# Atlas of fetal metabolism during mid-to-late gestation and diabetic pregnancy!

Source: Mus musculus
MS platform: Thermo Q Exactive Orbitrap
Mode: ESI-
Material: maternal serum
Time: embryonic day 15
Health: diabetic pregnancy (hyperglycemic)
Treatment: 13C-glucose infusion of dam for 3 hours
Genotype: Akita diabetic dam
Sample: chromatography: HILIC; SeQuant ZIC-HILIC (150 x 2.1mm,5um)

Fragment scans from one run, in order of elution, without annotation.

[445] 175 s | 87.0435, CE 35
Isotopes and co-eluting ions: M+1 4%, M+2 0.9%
| m/z | RA |
| ---: | ---: |
| 87.0218 | 19 |
| 87.0435 | 1000 |
| 87.0679 | 11 |

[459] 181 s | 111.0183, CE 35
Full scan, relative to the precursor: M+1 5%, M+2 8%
| m/z | RA |
| ---: | ---: |
| 59.0442 | 19 |
| 68.9941 | 1000 |
| 69.0329 | 74 |
| 73.0548 | 21 |
| 85.0279 | 40 |

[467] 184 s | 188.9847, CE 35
| m/z | RA |
| ---: | ---: |
| 65.9779 | 90 |
| 73.0277 | 112 |
| 74.0230 | 462 |
| 85.0279 | 347 |
| 87.0073 | 492 |
| 87.0117 | 83 |
| 89.0227 | 107 |
| 109.0278 | 109 |
| 111.0071 | 1000 |
| 129.0177 | 187 |
| 147.0629 | 108 |
| 150.0214 | 104 |
| 150.0539 | 130 |

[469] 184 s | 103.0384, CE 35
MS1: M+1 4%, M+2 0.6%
| m/z | RA |
| ---: | ---: |
| 57.0330 | 459 |
| 59.0123 | 22 |
| 60.0074 | 24 |
| 70.9217 | 8 |
| 85.0278 | 25 |
| 101.0228 | 28 |
| 103.0383 | 1000 |

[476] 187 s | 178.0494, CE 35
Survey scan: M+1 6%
| m/z | RA |
| ---: | ---: |
| 59.0121 | 104 |
| 61.9868 | 236 |
| 72.9913 | 126 |
| 78.9574 | 505 |
| 79.9556 | 270 |
| 87.0070 | 191 |
| 89.0228 | 149 |
| 108.0436 | 174 |
| 118.0542 | 166 |
| 127.0960 | 127 |
| 148.9995 | 1000 |

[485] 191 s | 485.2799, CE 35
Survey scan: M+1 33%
| m/z | RA |
| ---: | ---: |
| 53.9185 | 12 |
| 53.9213 | 49 |
| 469.2474 | 5 |
| 485.2801 | 1000 |

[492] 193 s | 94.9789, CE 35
| m/z | RA |
| ---: | ---: |
| 76.9684 | 1000 |
| 94.9789 | 593 |

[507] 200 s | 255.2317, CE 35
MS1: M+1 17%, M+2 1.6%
| m/z | RA |
| ---: | ---: |
| 255.0874 | 9 |
| 255.1267 | 12 |
| 255.1863 | 9 |
| 255.2315 | 1000 |
| 255.2894 | 6 |

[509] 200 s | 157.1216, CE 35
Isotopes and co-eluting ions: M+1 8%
| m/z | RA |
| ---: | ---: |
| 59.0122 | 13 |
| 74.0231 | 49 |
| 95.0482 | 25 |
| 113.0589 | 64 |
| 114.0910 | 19 |
| 116.0699 | 27 |
| 128.0486 | 18 |
| 130.0638 | 18 |
| 157.1217 | 1000 |

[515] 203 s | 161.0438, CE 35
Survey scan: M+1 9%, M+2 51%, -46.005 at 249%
| m/z | RA |
| ---: | ---: |
| 52.9628 | 61 |
| 71.0122 | 73 |
| 80.9636 | 115 |
| 88.0388 | 90 |
| 89.0228 | 90 |
| 96.9645 | 222 |
| 119.0485 | 1000 |
| 120.0439 | 112 |
| 120.0521 | 102 |
| 136.0055 | 84 |
| 147.0434 | 117 |

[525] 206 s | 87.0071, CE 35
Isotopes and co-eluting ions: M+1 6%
| m/z | RA |
| ---: | ---: |
| 51.0312 | 21 |
| 59.0122 | 97 |
| 59.9837 | 38 |
| 84.8742 | 29 |
| 87.0071 | 1000 |

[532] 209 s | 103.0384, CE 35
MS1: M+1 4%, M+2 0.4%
| m/z | RA |
| ---: | ---: |
| 57.0330 | 464 |
| 59.0122 | 28 |
| 60.0075 | 15 |
| 85.0277 | 32 |
| 101.0228 | 23 |
| 103.0384 | 1000 |

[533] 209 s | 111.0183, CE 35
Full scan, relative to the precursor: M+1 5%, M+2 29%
| m/z | RA |
| ---: | ---: |
| 55.5711 | 19 |
| 67.0172 | 32 |
| 83.0484 | 33 |
| 83.3457 | 25 |
| 84.4013 | 22 |
| 95.2660 | 27 |
| 111.0184 | 1000 |

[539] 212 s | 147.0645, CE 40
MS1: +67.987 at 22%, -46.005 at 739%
| m/z | RA |
| ---: | ---: |
| 59.0122 | 1000 |
| 85.0279 | 138 |
| 87.0070 | 221 |
| 101.0592 | 208 |
| 117.0404 | 150 |
| 147.0647 | 646 |

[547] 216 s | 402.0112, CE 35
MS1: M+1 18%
| m/z | RA |
| ---: | ---: |
| 58.9056 | 19 |
| 66.0986 | 20 |
| 79.9558 | 199 |
| 80.9635 | 216 |
| 112.1518 | 23 |
| 118.9553 | 28 |
| 132.0436 | 63 |
| 135.0434 | 32 |
| 136.8396 | 26 |
| 166.0162 | 29 |
| 182.8747 | 24 |
| 210.0646 | 24 |
| 212.0008 | 1000 |
| 213.0043 | 37 |

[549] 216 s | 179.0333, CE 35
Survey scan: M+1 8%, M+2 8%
| m/z | RA |
| ---: | ---: |
| 62.9626 | 475 |
| 80.9633 | 141 |
| 108.0438 | 206 |
| 135.0436 | 168 |
| 138.0546 | 88 |
| 151.0149 | 1000 |
| 163.0380 | 82 |

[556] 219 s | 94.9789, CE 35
| m/z | RA |
| ---: | ---: |
| 76.9684 | 1000 |
| 77.9679 | 11 |
| 94.9789 | 565 |

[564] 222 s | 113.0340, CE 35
| m/z | RA |
| ---: | ---: |
| 68.9941 | 1000 |
| 69.0330 | 302 |
| 85.0278 | 55 |
| 113.0342 | 97 |

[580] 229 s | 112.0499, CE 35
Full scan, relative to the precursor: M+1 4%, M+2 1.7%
| m/z | RA |
| ---: | ---: |
| 68.9942 | 80 |
| 69.0330 | 26 |
| 110.0341 | 5 |
| 112.0499 | 1000 |

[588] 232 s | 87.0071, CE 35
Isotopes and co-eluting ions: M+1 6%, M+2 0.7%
| m/z | RA |
| ---: | ---: |
| 59.0122 | 129 |
| 59.9837 | 38 |
| 87.0071 | 1000 |

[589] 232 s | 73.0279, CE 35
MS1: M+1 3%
| m/z | RA |
| ---: | ---: |
| 72.9915 | 141 |
| 73.0279 | 1000 |

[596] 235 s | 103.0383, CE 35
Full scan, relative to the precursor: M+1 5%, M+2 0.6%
| m/z | RA |
| ---: | ---: |
| 57.0330 | 12 |
| 59.0123 | 1000 |
| 60.0156 | 11 |
| 103.0384 | 249 |

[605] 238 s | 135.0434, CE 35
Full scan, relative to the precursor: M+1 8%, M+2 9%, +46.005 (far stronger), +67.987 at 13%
| m/z | RA |
| ---: | ---: |
| 55.0174 | 115 |
| 69.0331 | 84 |
| 71.0123 | 224 |
| 85.0278 | 144 |
| 87.0435 | 960 |
| 94.9793 | 113 |
| 107.0487 | 113 |
| 108.0198 | 66 |
| 109.9406 | 308 |
| 135.0435 | 1000 |

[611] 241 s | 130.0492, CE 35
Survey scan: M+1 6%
| m/z | RA |
| ---: | ---: |
| 57.0332 | 294 |
| 59.0123 | 428 |
| 71.0126 | 316 |
| 88.0388 | 344 |
| 115.0193 | 656 |
| 115.9190 | 1000 |

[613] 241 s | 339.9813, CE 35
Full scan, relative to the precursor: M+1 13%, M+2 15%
| m/z | RA |
| ---: | ---: |
| 79.9557 | 51 |
| 106.9790 | 20 |
| 124.0058 | 14 |
| 164.0702 | 18 |
| 166.0163 | 1000 |
| 166.0725 | 15 |

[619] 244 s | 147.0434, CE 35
| m/z | RA |
| ---: | ---: |
| 52.9097 | 77 |
| 57.0333 | 119 |
| 59.0123 | 1000 |
| 70.0283 | 117 |
| 75.0073 | 117 |
| 85.0277 | 391 |
| 87.0070 | 252 |
| 101.0589 | 289 |
| 103.0018 | 121 |
| 120.0650 | 311 |
| 129.0181 | 100 |
| 147.0433 | 318 |

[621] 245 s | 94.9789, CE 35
| m/z | RA |
| ---: | ---: |
| 76.9684 | 1000 |
| 77.9680 | 11 |
| 94.9789 | 543 |

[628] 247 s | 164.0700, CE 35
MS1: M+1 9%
| m/z | RA |
| ---: | ---: |
| 72.0075 | 331 |
| 91.0536 | 11 |
| 103.0536 | 21 |
| 119.0488 | 29 |
| 121.0278 | 37 |
| 147.0010 | 13 |
| 147.0435 | 1000 |
| 147.0681 | 11 |
| 147.0920 | 16 |
| 148.0468 | 39 |
| 164.0700 | 503 |

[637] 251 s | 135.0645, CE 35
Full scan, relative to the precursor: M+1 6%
| m/z | RA |
| ---: | ---: |
| 55.0174 | 74 |
| 68.9965 | 15 |
| 69.0330 | 103 |
| 71.0122 | 98 |
| 73.0281 | 14 |
| 75.0072 | 11 |
| 85.0279 | 160 |
| 87.0233 | 20 |
| 87.0435 | 1000 |
| 87.0664 | 20 |
| 88.0467 | 22 |
| 94.9789 | 20 |
| 103.0384 | 32 |
| 107.0486 | 14 |
| 109.9403 | 33 |
| 135.0645 | 157 |

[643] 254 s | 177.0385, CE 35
| m/z | RA |
| ---: | ---: |
| 55.0443 | 50 |
| 78.9572 | 97 |
| 79.9558 | 57 |
| 80.9635 | 71 |
| 87.0070 | 112 |
| 89.0228 | 1000 |
| 148.9990 | 565 |

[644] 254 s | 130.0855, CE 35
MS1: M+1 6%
| m/z | RA |
| ---: | ---: |
| 58.0283 | 44 |
| 88.0388 | 86 |
| 130.0856 | 1000 |

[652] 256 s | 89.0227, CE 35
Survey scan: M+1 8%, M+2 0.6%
| m/z | RA |
| ---: | ---: |
| 71.0123 | 30 |
| 87.0071 | 26 |
| 89.0228 | 1000 |

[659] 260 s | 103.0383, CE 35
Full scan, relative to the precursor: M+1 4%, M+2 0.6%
| m/z | RA |
| ---: | ---: |
| 57.0330 | 18 |
| 59.0123 | 1000 |
| 73.0279 | 518 |
| 103.0383 | 322 |

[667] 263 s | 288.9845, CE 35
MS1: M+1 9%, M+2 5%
| m/z | RA |
| ---: | ---: |
| 60.9914 | 12 |
| 61.9870 | 11 |
| 72.0072 | 14 |
| 76.9688 | 14 |
| 89.0228 | 442 |
| 107.0485 | 14 |
| 115.0192 | 404 |
| 154.9458 | 292 |
| 166.0528 | 20 |
| 172.9561 | 172 |
| 180.9414 | 17 |
| 192.9964 | 456 |
| 198.9526 | 20 |
| 211.0069 | 29 |
| 226.9672 | 24 |
| 252.9629 | 90 |
| 270.9118 | 17 |
| 270.9744 | 1000 |

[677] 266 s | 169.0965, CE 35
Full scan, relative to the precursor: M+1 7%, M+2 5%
| m/z | RA |
| ---: | ---: |
| 68.0125 | 20 |
| 71.0123 | 91 |
| 99.0435 | 33 |
| 125.0953 | 72 |
| 129.1335 | 18 |
| 130.0856 | 430 |
| 139.9920 | 22 |
| 142.1222 | 30 |
| 165.2058 | 23 |
| 169.0966 | 1000 |

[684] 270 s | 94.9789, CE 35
| m/z | RA |
| ---: | ---: |
| 76.9684 | 1000 |
| 77.9679 | 10 |
| 79.9557 | 30 |
| 94.9790 | 537 |

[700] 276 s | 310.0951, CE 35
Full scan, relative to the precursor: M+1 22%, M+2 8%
| m/z | RA |
| ---: | ---: |
| 59.0123 | 84 |
| 71.0123 | 77 |
| 72.9915 | 15 |
| 73.0280 | 17 |
| 83.0485 | 45 |
| 85.0278 | 47 |
| 89.0227 | 83 |
| 100.0384 | 20 |
| 101.0228 | 123 |
| 110.0594 | 372 |
| 120.0444 | 15 |
| 122.0594 | 78 |
| 130.0855 | 110 |
| 140.0697 | 36 |
| 148.0421 | 1000 |
| 158.0630 | 47 |
| 190.0526 | 286 |
| 222.1497 | 25 |

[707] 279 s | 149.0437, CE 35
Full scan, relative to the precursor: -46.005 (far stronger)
| m/z | RA |
| ---: | ---: |
| 59.0124 | 43 |
| 63.9608 | 34 |
| 72.9915 | 142 |
| 75.0071 | 1000 |
| 87.0665 | 26 |
| 115.8447 | 34 |
| 131.0333 | 133 |
| 149.0439 | 761 |

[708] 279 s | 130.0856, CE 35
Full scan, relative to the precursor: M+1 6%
| m/z | RA |
| ---: | ---: |
| 130.0390 | 7 |
| 130.0488 | 14 |
| 130.0648 | 10 |
| 130.0856 | 1000 |
| 130.1278 | 14 |

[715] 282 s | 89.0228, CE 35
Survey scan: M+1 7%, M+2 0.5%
| m/z | RA |
| ---: | ---: |
| 71.0121 | 21 |
| 87.0071 | 21 |
| 89.0228 | 1000 |

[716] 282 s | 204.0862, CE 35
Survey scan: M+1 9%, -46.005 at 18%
| m/z | RA |
| ---: | ---: |
| 58.0282 | 46 |
| 60.9915 | 1000 |
| 61.9868 | 36 |
| 72.9913 | 41 |
| 88.0386 | 20 |
| 116.0488 | 48 |
| 130.0643 | 15 |
| 142.0646 | 36 |
| 142.0855 | 31 |
| 144.0441 | 22 |
| 144.0659 | 15 |
| 156.0653 | 17 |
| 158.0598 | 134 |
| 162.0751 | 23 |
| 164.0699 | 17 |
| 186.0543 | 62 |
| 186.0749 | 19 |
| 204.0860 | 33 |

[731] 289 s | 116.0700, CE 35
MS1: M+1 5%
| m/z | RA |
| ---: | ---: |
| 59.0122 | 19 |
| 59.9837 | 243 |
| 60.9915 | 144 |
| 71.0484 | 13 |
| 72.0439 | 128 |
| 72.9681 | 57 |
| 73.0278 | 80 |
| 74.0231 | 1000 |
| 75.0263 | 16 |
| 86.0230 | 46 |
| 98.0231 | 25 |
| 116.0700 | 249 |

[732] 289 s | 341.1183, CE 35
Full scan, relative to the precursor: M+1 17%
| m/z | RA |
| ---: | ---: |
| 61.9868 | 1000 |
| 96.0801 | 16 |
| 101.0226 | 35 |
| 116.0700 | 505 |
| 158.0807 | 38 |
| 188.0918 | 26 |

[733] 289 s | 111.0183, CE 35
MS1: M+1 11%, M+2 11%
| m/z | RA |
| ---: | ---: |
| 64.0493 | 97 |
| 68.9941 | 1000 |
| 69.0329 | 146 |
| 78.0371 | 87 |
| 85.0279 | 136 |

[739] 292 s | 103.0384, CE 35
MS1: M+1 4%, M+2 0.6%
| m/z | RA |
| ---: | ---: |
| 57.0331 | 69 |
| 59.0123 | 758 |
| 59.0235 | 1000 |
| 60.0075 | 40 |
| 60.0269 | 13 |
| 73.0279 | 315 |
| 85.0282 | 13 |
| 103.0383 | 281 |

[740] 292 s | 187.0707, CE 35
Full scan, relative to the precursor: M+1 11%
| m/z | RA |
| ---: | ---: |
| 58.0283 | 329 |
| 83.0598 | 32 |
| 84.0439 | 23 |
| 98.0231 | 18 |
| 101.0704 | 95 |
| 109.0390 | 28 |
| 115.0191 | 76 |
| 116.0699 | 49 |
| 125.0327 | 20 |
| 125.0703 | 1000 |
| 127.0495 | 786 |
| 128.0336 | 134 |
| 143.0808 | 74 |
| 145.0122 | 16 |
| 145.0601 | 850 |
| 146.0641 | 16 |
| 169.0601 | 180 |
| 187.0706 | 273 |

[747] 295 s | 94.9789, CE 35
| m/z | RA |
| ---: | ---: |
| 76.9684 | 1000 |
| 76.9884 | 13 |
| 77.9679 | 10 |
| 94.9789 | 527 |

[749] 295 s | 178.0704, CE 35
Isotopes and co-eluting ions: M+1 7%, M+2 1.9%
| m/z | RA |
| ---: | ---: |
| 59.9837 | 19 |
| 60.9915 | 1000 |
| 61.9868 | 47 |
| 71.0123 | 11 |
| 116.0700 | 67 |

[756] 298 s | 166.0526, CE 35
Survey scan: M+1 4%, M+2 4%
| m/z | RA |
| ---: | ---: |
| 68.9941 | 52 |
| 79.9557 | 357 |
| 80.9636 | 28 |
| 166.0526 | 1000 |

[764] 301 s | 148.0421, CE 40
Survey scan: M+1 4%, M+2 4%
| m/z | RA |
| ---: | ---: |
| 60.9741 | 212 |
| 74.0233 | 159 |
| 75.0074 | 162 |
| 78.0480 | 140 |
| 100.0386 | 867 |
| 148.0418 | 1000 |

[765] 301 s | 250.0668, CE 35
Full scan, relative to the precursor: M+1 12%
| m/z | RA |
| ---: | ---: |
| 58.0285 | 12 |
| 61.9868 | 1000 |
| 92.0493 | 12 |
| 125.0703 | 95 |
| 127.0497 | 119 |
| 128.0340 | 19 |
| 143.0811 | 26 |
| 145.0602 | 114 |
| 166.0526 | 183 |
| 169.0602 | 75 |
| 187.0707 | 298 |

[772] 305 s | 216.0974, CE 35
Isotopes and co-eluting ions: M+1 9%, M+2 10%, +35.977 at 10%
| m/z | RA |
| ---: | ---: |
| 104.1076 | 38 |
| 116.0489 | 62 |
| 118.0646 | 58 |
| 118.8639 | 38 |
| 144.0441 | 52 |
| 146.0594 | 1000 |

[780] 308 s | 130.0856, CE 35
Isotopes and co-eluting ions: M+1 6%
| m/z | RA |
| ---: | ---: |
| 112.0379 | 6 |
| 130.0856 | 1000 |

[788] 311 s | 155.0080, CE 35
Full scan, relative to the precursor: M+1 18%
| m/z | RA |
| ---: | ---: |
| 93.0442 | 13 |
| 109.0391 | 40 |
| 111.0183 | 1000 |
| 111.0482 | 19 |
| 112.0218 | 57 |
| 137.0338 | 24 |

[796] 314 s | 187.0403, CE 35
| m/z | RA |
| ---: | ---: |
| 58.0283 | 300 |
| 81.0693 | 538 |
| 83.0485 | 58 |
| 99.0798 | 525 |
| 101.0704 | 129 |
| 115.0190 | 98 |
| 116.0698 | 36 |
| 125.0703 | 1000 |
| 125.0952 | 59 |
| 127.0495 | 743 |
| 128.0337 | 139 |
| 128.0529 | 55 |
| 143.0697 | 630 |
| 144.0299 | 39 |
| 144.8772 | 47 |
| 145.0602 | 735 |
| 169.0601 | 234 |
| 187.0410 | 191 |

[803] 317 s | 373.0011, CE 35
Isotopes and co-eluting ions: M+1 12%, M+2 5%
| m/z | RA |
| ---: | ---: |
| 62.9626 | 195 |
| 80.9730 | 43 |
| 198.9666 | 12 |
| 199.0361 | 1000 |
| 199.0667 | 13 |
| 199.1167 | 11 |

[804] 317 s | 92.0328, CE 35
| m/z | RA |
| ---: | ---: |
| 67.9546 | 11 |
| 73.0099 | 26 |
| 74.0222 | 30 |
| 74.9893 | 12 |
| 75.9888 | 14 |
| 90.0169 | 23 |
| 92.0328 | 1000 |

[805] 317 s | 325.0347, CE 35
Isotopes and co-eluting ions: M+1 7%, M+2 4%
| m/z | RA |
| ---: | ---: |
| 79.9556 | 21 |
| 94.9792 | 22 |
| 124.9530 | 16 |
| 124.9897 | 1000 |
| 125.0305 | 13 |
| 199.0363 | 18 |

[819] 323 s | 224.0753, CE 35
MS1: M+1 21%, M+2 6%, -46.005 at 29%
| m/z | RA |
| ---: | ---: |
| 61.9868 | 856 |
| 62.9625 | 510 |
| 63.9514 | 300 |
| 77.0138 | 1000 |
| 88.0377 | 541 |
| 89.0412 | 806 |
| 95.0611 | 390 |
| 110.0594 | 688 |

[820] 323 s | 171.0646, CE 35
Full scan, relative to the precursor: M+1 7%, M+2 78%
| m/z | RA |
| ---: | ---: |
| 58.0283 | 464 |
| 70.0282 | 205 |
| 71.0123 | 80 |
| 87.0072 | 99 |
| 87.0544 | 95 |
| 96.0074 | 250 |
| 101.0705 | 86 |
| 111.0073 | 72 |
| 111.0545 | 249 |
| 113.0339 | 166 |
| 114.0181 | 372 |
| 127.0495 | 82 |
| 129.0654 | 86 |
| 129.0904 | 200 |
| 131.0445 | 177 |
| 154.9459 | 989 |
| 155.0447 | 1000 |
| 155.9458 | 132 |

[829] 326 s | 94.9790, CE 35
| m/z | RA |
| ---: | ---: |
| 76.9684 | 1000 |
| 94.9789 | 467 |

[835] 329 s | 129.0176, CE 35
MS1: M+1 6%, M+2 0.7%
| m/z | RA |
| ---: | ---: |
| 55.0175 | 28 |
| 57.0331 | 441 |
| 58.9923 | 397 |
| 60.9918 | 19 |
| 67.0173 | 1000 |
| 68.0208 | 26 |
| 68.9941 | 346 |
| 71.0123 | 57 |
| 83.0122 | 62 |
| 85.0279 | 202 |
| 129.0172 | 101 |

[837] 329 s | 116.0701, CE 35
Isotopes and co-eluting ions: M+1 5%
| m/z | RA |
| ---: | ---: |
| 60.9916 | 6 |
| 73.0279 | 8 |
| 74.0233 | 5 |
| 98.0231 | 7 |
| 116.0701 | 1000 |

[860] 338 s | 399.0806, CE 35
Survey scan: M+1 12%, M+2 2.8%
| m/z | RA |
| ---: | ---: |
| 62.9625 | 147 |
| 80.9729 | 31 |
| 198.9586 | 13 |
| 199.0360 | 1000 |

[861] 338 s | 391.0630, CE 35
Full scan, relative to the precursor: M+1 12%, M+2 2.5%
| m/z | RA |
| ---: | ---: |
| 57.0331 | 45 |
| 62.9625 | 180 |
| 71.0124 | 28 |
| 80.9732 | 47 |
| 83.0121 | 15 |
| 85.0279 | 70 |
| 89.0228 | 21 |
| 101.0228 | 24 |
| 111.0074 | 25 |
| 129.0176 | 378 |
| 136.1253 | 15 |
| 153.0290 | 21 |
| 155.0135 | 15 |
| 166.0532 | 21 |
| 188.9844 | 15 |
| 191.0179 | 65 |
| 198.9536 | 18 |
| 199.0361 | 1000 |

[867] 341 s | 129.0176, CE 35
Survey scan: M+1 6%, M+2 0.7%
| m/z | RA |
| ---: | ---: |
| 65.8998 | 73 |
| 67.0743 | 78 |
| 70.0283 | 179 |
| 71.0121 | 90 |
| 72.0077 | 137 |
| 74.0232 | 118 |
| 78.0103 | 78 |
| 85.0642 | 163 |
| 87.0435 | 303 |
| 88.0387 | 1000 |
| 102.0180 | 144 |

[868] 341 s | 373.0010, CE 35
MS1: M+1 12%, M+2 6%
| m/z | RA |
| ---: | ---: |
| 62.9626 | 196 |
| 80.9729 | 43 |
| 85.0278 | 14 |
| 111.0071 | 13 |
| 129.0176 | 69 |
| 198.9538 | 93 |
| 199.0361 | 1000 |
| 199.1097 | 12 |
| 216.9633 | 22 |

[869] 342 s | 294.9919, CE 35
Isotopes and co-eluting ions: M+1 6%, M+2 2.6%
| m/z | RA |
| ---: | ---: |
| 83.0121 | 225 |
| 111.0071 | 979 |
| 120.9752 | 473 |
| 129.0176 | 280 |
| 138.9858 | 939 |
| 144.9948 | 220 |
| 155.0141 | 1000 |
| 170.9924 | 41 |
| 188.9845 | 428 |
| 188.9995 | 63 |
| 232.9922 | 482 |
| 277.3398 | 42 |

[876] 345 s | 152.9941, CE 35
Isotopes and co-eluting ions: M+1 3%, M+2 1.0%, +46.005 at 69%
| m/z | RA |
| ---: | ---: |
| 68.9902 | 199 |
| 96.0078 | 169 |
| 109.0387 | 182 |
| 111.0183 | 1000 |

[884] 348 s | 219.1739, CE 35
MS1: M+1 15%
| m/z | RA |
| ---: | ---: |
| 114.0546 | 9 |
| 129.0175 | 15 |
| 219.1741 | 1000 |

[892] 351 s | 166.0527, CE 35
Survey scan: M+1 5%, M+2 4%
| m/z | RA |
| ---: | ---: |
| 68.9941 | 58 |
| 79.9353 | 6 |
| 79.9557 | 359 |
| 80.9634 | 28 |
| 122.0313 | 7 |
| 122.9655 | 7 |
| 166.0526 | 1000 |

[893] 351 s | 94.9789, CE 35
| m/z | RA |
| ---: | ---: |
| 76.9684 | 1000 |
| 94.9789 | 477 |

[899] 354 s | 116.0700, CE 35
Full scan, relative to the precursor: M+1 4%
| m/z | RA |
| ---: | ---: |
| 60.9915 | 28 |
| 71.0122 | 8 |
| 72.9680 | 10 |
| 73.0280 | 11 |
| 74.9918 | 6 |
| 91.9546 | 8 |
| 98.0228 | 8 |
| 116.0700 | 1000 |

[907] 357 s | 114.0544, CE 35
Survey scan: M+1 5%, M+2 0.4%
| m/z | RA |
| ---: | ---: |
| 66.0333 | 19 |
| 71.0121 | 14 |
| 86.0229 | 8 |
| 114.0544 | 1000 |
